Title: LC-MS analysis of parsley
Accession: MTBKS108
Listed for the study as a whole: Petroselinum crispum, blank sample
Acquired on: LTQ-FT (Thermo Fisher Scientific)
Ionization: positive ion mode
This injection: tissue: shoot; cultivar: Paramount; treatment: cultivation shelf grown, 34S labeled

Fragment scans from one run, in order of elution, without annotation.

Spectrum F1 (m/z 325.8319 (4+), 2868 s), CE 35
m/z (Th),Int.
209.084,416
213.007,639
243.223,776
268.376,454
297.195,999

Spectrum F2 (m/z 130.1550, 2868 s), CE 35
m/z (Th),Int.
83.950,999

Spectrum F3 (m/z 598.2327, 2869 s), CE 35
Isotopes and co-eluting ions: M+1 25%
m/z (Th),Int.
252.145,107
270.201,141
416.292,296
434.244,999
452.253,142
455.200,20
554.365,41

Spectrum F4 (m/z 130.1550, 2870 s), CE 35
m/z (Th),Int.
73.960,999
83.955,765
89.040,153
111.955,153
113.076,209

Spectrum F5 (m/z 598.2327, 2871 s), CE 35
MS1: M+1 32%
m/z (Th),Int.
252.192,99
270.127,151
416.226,300
434.241,999
452.278,138
455.217,20
554.328,45

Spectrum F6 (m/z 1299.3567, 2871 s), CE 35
m/z (Th),Int.
1024.206,999
1047.861,290

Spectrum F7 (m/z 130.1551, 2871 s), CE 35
m/z (Th),Int.
70.901,39
74.013,43
83.910,999
88.949,119
111.999,79

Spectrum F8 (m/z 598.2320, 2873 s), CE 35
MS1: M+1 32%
m/z (Th),Int.
252.159,102
270.186,136
416.247,301
434.248,999
452.232,132
455.243,22
554.329,48

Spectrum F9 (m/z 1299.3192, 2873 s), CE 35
m/z (Th),Int.
1242.382,999

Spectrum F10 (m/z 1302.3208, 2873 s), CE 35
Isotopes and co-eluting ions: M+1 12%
m/z (Th),Int.
519.191,196
651.145,999
709.770,478
1243.125,852

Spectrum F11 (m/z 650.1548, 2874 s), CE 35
m/z (Th),Int.
205.078,999

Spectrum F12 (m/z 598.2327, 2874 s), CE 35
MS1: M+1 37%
m/z (Th),Int.
252.131,111
253.217,36
270.155,154
271.189,50
408.377,27
416.281,276
417.300,171
434.239,999
435.282,561
452.290,177
453.312,102
455.216,32
554.309,53
555.395,49

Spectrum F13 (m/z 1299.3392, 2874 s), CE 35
m/z (Th),Int.
651.094,999
1052.669,297
1079.193,714

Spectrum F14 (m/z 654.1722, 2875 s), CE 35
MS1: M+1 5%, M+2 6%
m/z (Th),Int.
271.076,875
272.055,999
273.063,620
274.169,276
434.292,35
435.174,60
436.200,36
476.263,28
477.277,39
478.256,30
519.227,123
520.219,330
521.196,763
522.171,757
567.167,77
568.159,97

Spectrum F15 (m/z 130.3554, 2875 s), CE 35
m/z (Th),Int.
55.784,52
73.853,385
83.892,999
88.952,134
109.947,254
111.963,64
118.953,157

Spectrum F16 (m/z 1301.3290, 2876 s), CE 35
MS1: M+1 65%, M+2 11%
m/z (Th),Int.
1102.975,999
1253.357,715

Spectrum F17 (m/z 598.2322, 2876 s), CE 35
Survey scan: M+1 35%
m/z (Th),Int.
252.144,98
270.192,129
408.393,22
416.299,274
417.322,59
434.292,999
435.243,195
452.258,157
453.313,40
455.161,25
554.327,51

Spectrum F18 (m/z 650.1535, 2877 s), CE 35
m/z (Th),Int.
344.471,999
592.313,831

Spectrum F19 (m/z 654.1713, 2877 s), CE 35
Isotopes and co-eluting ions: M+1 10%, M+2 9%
m/z (Th),Int.
271.094,999
272.131,977
273.094,630
274.175,275
404.236,20
405.308,21
434.118,31
435.227,44
436.176,45
476.414,22
477.283,40
478.279,40
519.252,131
520.172,274
521.140,752
522.175,777
566.511,30
567.303,73
568.234,80
635.997,35

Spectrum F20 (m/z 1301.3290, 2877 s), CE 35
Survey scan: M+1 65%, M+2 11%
m/z (Th),Int.
650.922,999
1262.869,516

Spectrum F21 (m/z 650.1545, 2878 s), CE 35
m/z (Th),Int.
383.495,999

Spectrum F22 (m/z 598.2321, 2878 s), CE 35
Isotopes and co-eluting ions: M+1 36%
m/z (Th),Int.
252.170,111
270.192,137
271.201,29
408.345,25
416.298,271
417.265,93
434.256,999
435.327,309
452.278,156
453.337,52
455.196,27
554.358,49
555.454,21

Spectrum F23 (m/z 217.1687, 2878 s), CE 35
m/z (Th),Int.
161.181,999
173.213,707
181.186,921
184.948,441
202.243,601

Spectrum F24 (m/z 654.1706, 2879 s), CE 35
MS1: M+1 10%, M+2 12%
m/z (Th),Int.
271.092,864
272.103,999
273.039,610
274.181,284
404.223,22
434.350,24
435.301,57
436.244,39
475.172,24
477.192,35
478.261,42
519.183,83
520.197,298
521.173,695
522.160,832
566.203,24
567.307,66
568.267,73
636.198,26

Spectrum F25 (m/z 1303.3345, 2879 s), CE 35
m/z (Th),Int.
520.067,699
652.182,521
1140.761,517
1143.725,472
1165.850,999
1173.149,929
1244.417,425

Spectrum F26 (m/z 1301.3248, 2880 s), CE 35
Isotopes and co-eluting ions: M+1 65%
m/z (Th),Int.
651.268,454
651.956,453
813.558,507
1052.195,563
1056.475,671
1168.318,890
1190.906,727
1212.226,999

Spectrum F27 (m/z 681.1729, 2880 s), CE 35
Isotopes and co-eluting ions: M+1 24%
m/z (Th),Int.
258.078,27
286.099,87
301.105,999
463.154,48
505.181,34
549.146,525
595.219,71

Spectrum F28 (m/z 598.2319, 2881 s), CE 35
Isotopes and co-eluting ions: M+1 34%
m/z (Th),Int.
209.972,23
252.109,87
253.093,56
254.256,35
270.134,117
271.175,72
272.205,32
409.381,32
416.289,140
417.240,254
418.152,135
434.269,487
435.304,999
436.365,525
452.294,92
453.335,238
454.338,145
455.296,29
456.334,60
457.350,25
555.371,59
556.404,59

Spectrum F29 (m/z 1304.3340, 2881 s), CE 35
m/z (Th),Int.
1217.872,999

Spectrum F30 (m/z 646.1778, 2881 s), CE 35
m/z (Th),Int.
627.707,999

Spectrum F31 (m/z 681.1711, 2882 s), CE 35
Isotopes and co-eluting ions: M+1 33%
m/z (Th),Int.
258.171,22
286.105,95
301.131,999
463.180,52
505.206,41
549.213,529
595.115,73

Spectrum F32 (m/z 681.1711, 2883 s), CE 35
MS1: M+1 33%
m/z (Th),Int.
258.090,25
286.152,89
301.132,999
302.127,103
463.122,49
505.162,40
549.159,561
550.265,80
595.098,88

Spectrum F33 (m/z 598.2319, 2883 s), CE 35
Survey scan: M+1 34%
m/z (Th),Int.
252.157,117
253.187,93
254.251,33
270.188,124
271.185,92
272.218,28
409.401,24
416.273,111
417.256,260
418.336,139
434.304,427
435.256,999
436.242,493
452.291,72
453.272,176
454.274,84
456.271,37
555.321,65
556.442,27

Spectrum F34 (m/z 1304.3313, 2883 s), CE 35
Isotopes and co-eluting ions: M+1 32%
m/z (Th),Int.
1021.906,999
1203.703,568
1244.975,414

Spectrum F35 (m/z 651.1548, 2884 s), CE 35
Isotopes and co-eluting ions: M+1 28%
m/z (Th),Int.
271.080,932
272.089,635
273.072,584
433.286,36
434.171,21
435.213,65
477.219,50
503.292,20
519.266,220
520.343,295
521.281,999
566.309,27
567.231,122

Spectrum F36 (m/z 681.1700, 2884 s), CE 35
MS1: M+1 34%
m/z (Th),Int.
258.156,23
286.118,94
301.143,999
302.242,69
463.155,45
505.158,42
549.166,536
550.240,52
595.099,88

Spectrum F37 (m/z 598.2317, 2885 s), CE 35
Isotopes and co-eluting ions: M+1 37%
m/z (Th),Int.
252.133,125
253.153,95
254.198,23
270.228,125
271.171,84
272.160,29
409.417,23
416.341,145
417.318,274
418.378,92
434.364,506
435.296,999
436.267,345
452.268,78
453.295,190
454.331,60
456.213,46
555.366,69
556.428,22

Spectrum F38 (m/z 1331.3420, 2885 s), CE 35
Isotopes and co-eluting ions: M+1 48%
m/z (Th),Int.
1287.470,999

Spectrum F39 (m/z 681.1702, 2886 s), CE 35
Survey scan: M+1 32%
m/z (Th),Int.
258.161,24
286.169,92
301.172,999
302.182,50
463.140,49
505.194,44
549.174,547
550.242,41
595.109,89

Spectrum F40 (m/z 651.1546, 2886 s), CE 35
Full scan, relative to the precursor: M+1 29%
m/z (Th),Int.
271.132,999
272.156,746
273.174,652
434.139,23
435.221,61
475.155,23
477.252,48
503.222,27
519.194,199
520.347,370
521.186,992
566.363,31
567.223,105
